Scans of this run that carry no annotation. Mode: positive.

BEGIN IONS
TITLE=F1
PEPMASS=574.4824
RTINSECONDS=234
401.4088 41
419.4290 105
437.4328 222
465.4278 36
473.3625 32
487.3861 34
521.4501 80
539.4532 220
557.4539 999
END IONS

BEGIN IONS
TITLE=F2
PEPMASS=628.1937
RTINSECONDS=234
73.0524 31
207.0303 111
223.0610 330
266.9955 179
281.0484 195
297.0809 114
341.0172 193
355.0677 941
371.0988 999
389.1140 54
429.0815 148
445.1142 264
593.1482 97
611.1622 37
611.1819 43
611.2906 46
628.1878 799
END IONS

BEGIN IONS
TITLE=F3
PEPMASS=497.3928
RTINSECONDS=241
59.0654 279
109.1027 27
173.0725 34
184.0697 96
283.1860 44
284.1857 29
415.2697 141
420.3642 71
437.1903 54
461.4243 56
462.3905 279
480.3914 57
480.4124 32
497.3924 999
END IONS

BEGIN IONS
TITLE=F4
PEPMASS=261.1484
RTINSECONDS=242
54.9867 80
74.1004 93
86.0986 100
88.1134 51
98.9727 314
98.9774 962
99.9774 404
135.1198 63
140.0069 766
141.0056 416
141.0379 256
158.9992 855
159.0349 408
160.0010 999
160.0361 887
177.0088 215
201.0233 229
201.0594 229
220.0658 320
END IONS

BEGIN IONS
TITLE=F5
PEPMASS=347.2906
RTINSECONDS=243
98.9846 208
174.9856 35
182.1590 54
251.9933 21
253.9924 42
264.1329 87
294.9183 46
312.2876 24
330.0103 402
347.2877 999
END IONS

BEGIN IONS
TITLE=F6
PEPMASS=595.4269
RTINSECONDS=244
119.0859 6
279.2239 39
503.3799 59
560.4720 101
578.3703 28
578.5029 49
595.4323 999
END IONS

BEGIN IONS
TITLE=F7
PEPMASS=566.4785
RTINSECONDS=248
88.1134 252
369.3514 559
479.3713 67
548.3703 61
549.3771 17
549.4532 20
566.4761 999
END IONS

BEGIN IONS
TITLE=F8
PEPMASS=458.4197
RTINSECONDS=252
59.0605 42
88.0755 58
88.1137 891
121.1032 58
132.1344 31
133.0858 43
135.1222 66
165.0938 60
286.1646 61
349.2970 29
391.3482 102
397.2956 41
398.2945 365
399.2427 41
409.3636 63
417.2765 166
417.3334 42
423.3255 80
423.3603 56
423.3887 64
423.4214 157
441.2375 97
441.3001 62
441.3191 32
441.3440 95
441.4021 32
458.4143 999
END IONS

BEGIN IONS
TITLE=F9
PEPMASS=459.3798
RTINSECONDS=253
59.0635 10
88.1145 40
89.1160 15
147.0149 5
147.0234 9
156.0344 9
228.9984 11
305.0299 15
305.2459 68
323.1844 5
335.1800 16
341.1429 5
361.0968 15
376.1995 10
399.3056 10
417.1591 101
424.3179 11
424.3766 9
431.3518 6
442.3353 14
442.3838 14
459.3797 999
END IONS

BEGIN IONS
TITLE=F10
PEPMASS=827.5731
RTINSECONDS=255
100.1123 42
164.9161 6
184.0756 19
391.2820 25
413.2675 24
436.3448 10
437.1882 32
437.2046 22
437.2385 10
437.3479 15
437.3669 7
579.4406 17
652.4489 6
657.4335 6
679.3723 9
703.8545 9
705.3943 9
723.3373 6
742.2918 13
742.3956 6
742.4456 13
752.4861 6
765.3396 10
765.4634 10
767.3234 10
767.3957 6
767.4797 10
768.4459 10
783.3203 7
783.3499 16
783.4498 10
791.4512 20
809.5868 30
809.6229 10
824.8564 7
827.5659 999
END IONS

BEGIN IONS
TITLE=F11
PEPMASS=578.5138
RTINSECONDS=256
263.2350 35
525.4635 92
543.4730 264
561.4863 999
578.5084 621
END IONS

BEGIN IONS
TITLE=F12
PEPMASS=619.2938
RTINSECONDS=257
117.0125 18
147.0210 9
184.0745 10
321.2460 128
434.8514 21
473.2762 11
563.2256 12
589.2823 95
601.1100 24
619.2972 999
END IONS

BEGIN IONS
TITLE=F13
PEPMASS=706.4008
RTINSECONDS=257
88.1120 176
184.0674 11
184.0774 32
413.2593 31
413.2739 31
414.2929 52
415.3050 124
621.4158 165
646.1945 52
646.2752 103
670.3362 53
706.4003 999
END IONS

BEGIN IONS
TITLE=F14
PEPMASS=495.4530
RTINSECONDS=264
59.0629 225
301.1363 51
383.1366 92
413.2658 999
439.2023 179
477.3870 32
495.4474 942
END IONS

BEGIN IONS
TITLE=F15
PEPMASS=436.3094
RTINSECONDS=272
149.0230 34
376.2858 101
391.2858 35
419.1619 999
419.3127 57
436.3078 178
END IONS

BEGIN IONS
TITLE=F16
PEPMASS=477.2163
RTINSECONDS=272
213.1634 41
215.1427 108
223.0510 168
243.1737 43
271.2055 192
279.1143 309
305.0337 184
335.1771 621
361.0966 410
417.1584 999
477.2165 72
END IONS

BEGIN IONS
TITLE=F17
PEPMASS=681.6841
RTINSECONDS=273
343.3506 59
344.3484 999
621.3072 203
621.4180 208
664.4609 41
681.6879 288
END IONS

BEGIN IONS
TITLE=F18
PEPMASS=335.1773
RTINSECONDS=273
57.0729 63
141.0749 15
149.0208 26
159.0826 18
169.1081 8
193.0404 15
193.0526 9
197.1333 26
199.1100 17
199.1459 22
201.1346 9
205.0352 27
213.1610 64
215.1396 87
215.1534 18
223.0425 32
223.0570 63
225.0657 14
227.0881 14
228.1539 9
243.1749 130
255.1817 20
256.1810 35
256.9655 37
261.1459 10
269.2026 15
271.2027 251
277.1376 25
279.1152 174
281.1284 28
283.1459 33
293.1216 32
335.1796 999
END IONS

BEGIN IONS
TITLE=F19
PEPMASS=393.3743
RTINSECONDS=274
57.0737 52
67.0565 53
71.0892 145
72.0918 43
109.1021 318
114.1359 31
121.0245 48
123.0306 64
149.0232 999
150.0260 986
151.0282 709
167.0352 120
168.0358 179
169.0351 148
222.0785 43
262.1493 94
267.2709 59
280.1629 48
281.1578 91
281.1685 188
310.1685 57
375.3715 70
393.3735 570
END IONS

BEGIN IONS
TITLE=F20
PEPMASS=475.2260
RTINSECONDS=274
147.0205 111
148.0228 46
148.1205 33
149.0235 30
165.0317 31
210.9888 35
229.0033 37
231.0076 34
307.0421 47
361.0939 38
362.0989 67
363.1030 83
417.1646 59
418.1631 323
419.1656 999
475.2301 412
END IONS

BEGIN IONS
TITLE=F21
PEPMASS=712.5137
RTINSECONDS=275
88.1143 142
89.1207 7
565.2396 13
621.3137 22
625.4225 9
643.2941 36
653.4342 9
694.3511 19
694.3894 23
712.5111 999
END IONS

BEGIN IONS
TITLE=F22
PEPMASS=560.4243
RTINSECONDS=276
88.1139 248
417.2518 12
473.3393 14
542.2913 9
560.4200 999
END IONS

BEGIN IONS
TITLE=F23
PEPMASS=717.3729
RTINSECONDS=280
96.9281 20
97.0777 500
184.0744 255
465.3522 31
607.6678 28
616.1765 79
622.2981 72
643.2837 85
644.2779 22
659.2548 30
699.2820 23
699.5321 23
717.3713 999
END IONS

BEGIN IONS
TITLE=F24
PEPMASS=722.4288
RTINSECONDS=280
102.1289 221
509.1834 82
565.2450 54
621.3082 999
722.4206 941
END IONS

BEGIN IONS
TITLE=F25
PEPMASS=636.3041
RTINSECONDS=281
494.9166 142
509.1868 240
565.2334 126
565.2507 76
619.2858 964
619.5323 40
621.3102 999
622.3125 79
END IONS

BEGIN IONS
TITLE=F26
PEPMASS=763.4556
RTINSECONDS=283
143.1174 531
143.1539 999
616.1798 45
621.2966 41
621.3198 48
643.2905 193
703.2966 674
721.3129 135
722.2505 150
END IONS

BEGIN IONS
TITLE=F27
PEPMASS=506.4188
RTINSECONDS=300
74.0968 123
88.0804 30
88.1139 559
116.1463 23
321.0244 26
423.2343 29
448.3977 38
465.3182 39
488.3938 24
489.1966 24
506.4200 999
END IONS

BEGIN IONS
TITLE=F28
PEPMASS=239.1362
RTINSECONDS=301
59.0493 45
77.0361 59
77.0475 68
84.0806 35
85.0853 160
105.0354 255
110.0242 81
112.0370 31
127.0469 227
127.0901 196
128.0302 87
133.0841 45
137.0300 57
138.0325 102
138.0568 45
154.0865 132
155.0438 325
155.0899 96
163.0749 999
169.0969 126
170.0849 126
179.0870 52
197.0956 633
197.1368 136
221.1538 144
END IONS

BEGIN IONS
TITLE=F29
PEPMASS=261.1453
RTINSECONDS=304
59.0642 70
88.1164 143
98.9761 999
99.9777 239
139.9983 288
141.0108 252
158.9970 191
159.0317 268
159.9991 58
160.0387 346
177.0798 40
200.0208 172
201.0205 129
201.0621 86
202.1091 130
220.0687 473
243.1535 237
END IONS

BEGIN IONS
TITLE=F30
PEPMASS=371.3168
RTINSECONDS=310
59.0628 999
59.0744 158
88.1128 64
129.0569 150
END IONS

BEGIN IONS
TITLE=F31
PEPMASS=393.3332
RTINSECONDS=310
57.0722 43
59.0637 39
72.0944 57
122.0374 37
123.1195 48
149.0226 999
150.0273 983
151.0277 557
167.0282 57
168.0357 66
281.1682 283
281.1872 57
310.1463 119
393.3331 741
END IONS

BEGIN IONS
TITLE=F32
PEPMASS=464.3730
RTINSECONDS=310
74.0978 584
159.0770 31
165.0380 42
171.1358 32
341.0128 31
429.0960 34
429.3635 51
431.0966 51
435.3395 52
447.1208 166
447.3303 131
447.3642 52
464.3717 999
END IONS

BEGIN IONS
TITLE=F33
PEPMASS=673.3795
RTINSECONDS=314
184.0695 614
560.0599 999
586.1772 146
641.2531 305
END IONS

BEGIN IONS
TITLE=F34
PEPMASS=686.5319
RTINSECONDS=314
184.0726 329
514.4595 193
638.4506 425
675.5408 999
676.5474 131
686.5272 221
END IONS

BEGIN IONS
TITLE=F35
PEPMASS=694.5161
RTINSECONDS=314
74.0975 24
219.1699 25
220.1775 13
236.2397 10
346.0094 13
448.7892 24
474.4643 85
492.4757 123
579.5296 320
602.9854 16
621.3442 41
654.4125 20
664.9792 111
665.4766 22
694.5143 999
END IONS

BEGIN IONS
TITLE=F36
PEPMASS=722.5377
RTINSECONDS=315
88.1141 8
101.1113 27
102.1307 45
124.9991 8
184.0719 182
468.3566 26
514.4606 15
617.1816 23
621.3047 58
622.3420 6
623.3489 25
663.4350 13
697.5148 27
722.5284 999
END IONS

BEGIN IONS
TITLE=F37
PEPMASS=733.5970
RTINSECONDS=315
184.0725 284
429.3712 31
675.5403 999
END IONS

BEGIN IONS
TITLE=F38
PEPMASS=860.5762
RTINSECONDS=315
59.0637 63
256.2564 30
262.2526 137
280.2649 49
500.4806 81
518.4935 491
536.4988 48
675.5301 48
680.5294 54
694.5021 37
697.5062 28
698.5208 40
698.5634 25
736.4720 19
754.4827 45
798.4661 153
798.5092 20
842.6046 539
860.5860 999
END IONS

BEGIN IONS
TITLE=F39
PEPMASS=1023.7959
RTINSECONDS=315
184.0720 105
633.4745 98
633.4987 124
633.5236 75
638.4443 78
638.4789 39
675.5419 999
697.5171 658
698.5140 287
1023.7943 398
END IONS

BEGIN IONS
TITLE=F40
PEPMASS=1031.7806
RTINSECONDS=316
184.0843 19
381.3038 37
492.4833 53
616.4169 12
622.3503 54
694.5068 207
697.5235 224
697.5539 13
698.5230 113
782.5090 13
1031.7784 999
END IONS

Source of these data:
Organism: Homo sapiens
Method: positive mode
Material: postmortem serum
Clinical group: Sudden Infant Death Syndrome
Study: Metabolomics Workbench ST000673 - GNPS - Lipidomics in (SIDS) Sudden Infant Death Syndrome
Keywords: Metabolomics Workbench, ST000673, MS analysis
